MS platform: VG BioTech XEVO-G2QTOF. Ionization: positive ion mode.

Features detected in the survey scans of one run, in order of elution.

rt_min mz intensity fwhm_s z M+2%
3.37 420.191 5.6e2 1 - -
3.37 1000.455 1.5e3 2 - -
3.38 261.087 6.2e2 5 - -
3.38 365.136 5.8e2 3 - -
3.38 1026.425 5.3e2 1 - -
3.38 371.204 5.2e2 1 - -
3.38 133.101 9.6e2 3 - -
3.38 1001.467 8.0e2 2 1 -
3.38 1012.481 7.7e2 2 1 -
3.39 519.245 1.3e3 2 1 -
3.39 1012.498 1.0e3 2 1 41
3.39 289.081 6.3e2 4 - -
3.39 371.208 5.5e2 1 - -
3.39 427.172 1.3e3 3 - -
3.39 978.374 7.5e2 2 1 27
3.39 434.277 7.2e2 1 - -
3.39 308.097 5.0e2 4 - -
3.40 171.101 5.5e2 1 - -
3.40 355.103 7.7e2 3 - -
3.40 442.127 5.7e2 1 - -
3.40 404.185 5.2e2 1 - -
3.40 151.112 1.2e3 2 - -
3.41 179.034 1.2e3 3 - -
3.41 609.292 9.7e2 2 - -
3.41 750.327 5.2e2 1 - -
3.41 133.102 6.4e2 1 - -
3.42 353.086 6.5e2 1 - -
3.42 355.108 6.1e2 1 - -
3.42 750.316 5.3e2 1 - -
3.43 167.146 5.6e2 1 - -
3.43 158.002 5.2e2 3 - -
3.43 207.066 5.1e2 1 - -
3.43 640.291 6.8e2 1 - -
3.44 438.195 5.1e2 1 - -
3.44 640.279 8.0e2 3 1 -
3.44 195.065 6.7e2 3 1 -
3.44 589.273 5.8e2 1 - -
3.44 608.296 1.1e3 1 - -
3.44 147.044 9.6e2 2 - -
3.44 622.270 7.7e2 2 1 -
